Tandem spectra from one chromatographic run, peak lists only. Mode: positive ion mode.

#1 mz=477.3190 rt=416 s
477.318 999; 443.391 149; 475.334 105; 443.362 91; 457.363 81; 110.102 80; 153.126 77; 159.116 74; 459.348 73; 474.352 65; 439.314 65; 172.119 63; 461.357 62; 127.120 56; 175.151 54; 407.327 54; 99.084 53; 383.334 52

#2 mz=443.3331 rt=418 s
443.334 999; 441.329 255; 425.302 229; 441.443 180; 425.338 171; 189.161 163; 407.298 155; 407.334 135; 177.165 134; 301.179 134; 426.344 134; 235.162 115; 383.289 113; 245.150 110; 427.363 108; 225.160 107; 180.099 101; 205.195 99

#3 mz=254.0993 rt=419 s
172.096 999; 254.100 986; 155.149 202; 135.120 166; 123.079 158; 222.136 158; 171.137 155; 212.118 155; 233.095 155; 83.053 152; 83.091 152; 165.082 150; 173.106 145; 235.200 142; 85.100 139; 221.009 137; 144.089 134; 223.106 134

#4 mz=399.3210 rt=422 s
129.019 999; 121.104 766; 191.179 749; 381.309 581; 195.143 558; 397.267 523; 217.204 517; 169.101 488; 260.166 482; 379.322 459; 360.281 447; 81.071 418; 198.135 406; 229.160 406; 218.201 401; 189.106 389; 274.193 377; 95.085 372

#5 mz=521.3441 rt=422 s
521.344 999; 125.099 201; 227.200 192; 479.314 188; 234.183 182; 175.128 154; 255.235 139; 515.329 134; 107.091 127; 507.973 127; 117.095 125; 145.103 124; 177.118 121; 122.073 119; 415.321 114; 235.139 112; 318.260 112; 135.122 111

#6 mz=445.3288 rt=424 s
443.336 999; 426.302 216; 427.353 207; 429.340 194; 425.306 189; 255.180 184; 409.353 175; 317.204 168; 428.285 168; 161.132 166; 199.145 165; 121.104 160; 138.138 160; 175.146 151; 219.145 150; 321.731 150; 381.306 148; 425.334 146

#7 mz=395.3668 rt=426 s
395.366 999; 147.120 574; 149.132 513; 379.303 513; 393.304 482; 223.157 350; 375.299 342; 95.087 302; 393.204 298; 269.117 294; 219.219 289; 225.796 289; 119.086 285; 171.137 285; 184.074 285; 135.118 280; 299.273 272; 139.077 267

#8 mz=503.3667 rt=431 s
501.375 999; 99.086 647; 145.120 619; 137.104 596; 175.135 539; 108.087 530; 460.299 502; 245.226 469; 117.091 427; 269.225 413; 173.122 380; 415.338 352; 203.114 342; 205.167 342; 215.167 342; 147.085 338; 486.334 333; 118.095 328

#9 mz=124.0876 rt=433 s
124.087 999; 123.099 97; 124.035 93; 123.055 87; 123.116 69

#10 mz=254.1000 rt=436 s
172.098 999; 254.098 794; 173.103 358; 167.086 323; 240.073 319; 157.164 301; 215.036 297; 221.127 292; 141.160 288; 146.077 284; 177.068 284; 125.134 270; 149.127 266; 125.094 253; 175.147 244; 205.133 240; 217.187 240; 186.111 236

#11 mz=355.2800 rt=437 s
355.283 999; 97.101 234; 336.293 190; 337.273 155; 331.298 148; 99.064 130; 269.146 121; 187.147 119; 141.112 117; 277.220 117; 334.217 115; 353.360 115; 139.077 110; 287.229 110; 97.064 108; 223.173 108; 231.105 108; 335.698 108

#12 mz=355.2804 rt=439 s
355.282 999; 339.338 232; 331.299 219; 332.301 150; 338.343 140; 113.079 138; 122.102 124; 275.279 101; 203.113 94; 239.177 93; 335.288 91; 97.079 90; 337.284 89; 149.132 86; 252.240 86; 125.131 85; 218.128 84; 158.999 83

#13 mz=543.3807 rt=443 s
117.090 999; 157.103 728; 186.124 702; 273.185 546; 175.133 520; 215.144 409; 99.083 344; 541.373 288; 349.260 285; 81.031 266; 543.389 255; 233.181 252; 115.075 243; 485.286 238; 134.110 230; 498.486 227; 431.298 224; 483.322 215

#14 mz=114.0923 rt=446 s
114.091 999; 114.114 126; 113.859 120; 113.071 104; 114.145 60

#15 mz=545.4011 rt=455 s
545.401 999; 283.260 105; 515.284 40; 233.183 36; 169.199 34; 355.243 34; 177.120 33; 512.814 33; 329.234 33; 536.857 32; 195.177 31; 445.273 31; 134.105 30; 383.266 30; 452.776 29; 257.084 29; 235.182 29; 284.270 29

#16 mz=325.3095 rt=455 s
285.279 999; 307.297 966; 125.097 756; 109.100 683; 285.113 513; 305.683 513; 81.074 480; 278.217 480; 282.167 480; 123.123 473; 135.115 473; 139.115 467; 162.135 467; 291.267 467; 282.275 460; 203.110 453; 253.216 440; 251.243 434

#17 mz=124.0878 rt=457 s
124.088 999; 123.093 161; 124.039 111; 123.857 66; 124.111 52

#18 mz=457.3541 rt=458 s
457.353 999; 455.345 203; 441.369 95; 441.330 85; 440.322 81; 439.355 76; 155.105 70; 249.180 67; 241.192 66; 439.316 66; 440.361 66; 437.340 65; 175.149 61; 189.163 60; 137.062 59; 438.270 55; 257.227 53; 123.123 52

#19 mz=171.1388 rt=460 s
171.139 999; 153.128 187

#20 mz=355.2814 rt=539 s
355.283 999; 284.292 127; 353.341 94; 97.062 88; 199.146 88; 214.095 87; 332.308 84; 272.153 80; 331.308 77; 174.091 76; 262.142 70; 284.996 70; 339.339 68; 175.013 65; 339.130 65; 353.260 64; 296.141 62; 328.182 61

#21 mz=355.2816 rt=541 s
355.283 999; 312.095 54; 321.133 48; 207.128 47; 303.228 45; 214.078 42; 222.146 40; 353.346 39; 335.254 37; 338.348 37; 282.281 36; 218.919 35; 296.155 35; 314.297 35; 172.098 34; 334.075 34; 214.255 32; 285.302 31

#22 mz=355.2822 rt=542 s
355.282 999; 161.137 70; 284.287 61; 173.132 55; 195.169 53; 339.324 49; 183.059 44; 214.843 43; 315.112 40; 338.333 40; 162.911 39; 164.116 34; 311.133 34; 183.118 31; 218.078 31; 317.229 29; 135.125 21; 87.003 18

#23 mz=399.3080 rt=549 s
399.308 999; 397.380 170; 172.103 116; 111.119 72; 370.198 72; 307.197 69; 203.185 66; 397.297 65; 254.157 64; 147.114 63; 85.100 62; 352.185 62; 190.901 61; 299.163 60; 85.075 59; 167.081 59; 358.145 57; 124.125 56

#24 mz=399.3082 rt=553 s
399.307 999; 173.111 86; 145.101 81; 397.336 78; 172.129 76; 105.077 68; 207.136 67; 361.097 67; 137.133 66; 153.167 64; 189.158 63; 147.112 61; 275.116 61; 172.089 58; 397.379 58; 167.078 56; 202.112 54; 254.093 54

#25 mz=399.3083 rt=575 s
399.308 999; 254.098 52; 329.249 48; 319.226 38; 397.289 38; 90.981 35; 182.901 33; 209.113 32; 163.005 30; 172.098 29; 162.059 28; 305.072 27; 380.303 27; 397.161 27; 97.099 26; 284.259 26; 397.212 26; 203.068 24

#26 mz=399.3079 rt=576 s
399.306 999; 397.319 66; 333.134 36; 203.025 35; 162.997 35; 181.117 35; 268.117 33; 172.134 33; 237.098 33; 316.157 30; 243.179 29; 317.180 26; 282.124 25; 166.093 24; 371.185 23; 202.010 22; 329.242 22; 397.291 22

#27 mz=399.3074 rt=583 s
399.307 999; 397.324 61; 172.099 61; 167.083 53; 121.105 41; 343.228 36; 163.114 33; 254.100 33; 137.129 32; 169.026 32; 110.106 32; 275.119 32; 363.220 30; 379.342 30; 231.090 29; 233.080 29; 341.320 28; 384.334 27

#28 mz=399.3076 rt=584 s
399.308 999; 397.348 98; 397.299 61; 163.116 48; 240.110 45; 397.430 43; 167.078 42; 136.051 41; 135.005 40; 162.105 40; 334.010 37; 258.140 34; 356.203 34; 329.044 33; 172.095 32; 379.299 32; 310.306 31; 284.812 30

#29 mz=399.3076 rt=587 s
399.308 999; 199.003 50; 254.101 50; 288.133 48; 111.101 45; 115.088 45; 226.951 45; 284.258 45; 329.256 44; 397.349 43; 343.217 42; 184.884 40; 275.125 38; 397.287 38; 397.211 37; 315.182 32; 298.132 31; 319.169 31

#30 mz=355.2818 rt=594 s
355.282 999; 242.857 82; 127.968 77; 339.222 75; 220.997 66; 234.107 65; 82.954 64; 253.074 61; 148.982 59; 158.966 57; 165.098 55; 167.106 54; 160.965 52; 313.139 52; 336.212 52; 189.057 51; 299.158 51; 353.320 50

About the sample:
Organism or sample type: Homo sapiens
Instrument: maXis
Preparation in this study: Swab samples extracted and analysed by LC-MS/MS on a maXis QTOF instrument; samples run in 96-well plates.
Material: skin of right hand
Dataset: Amazon skin and environmental samples
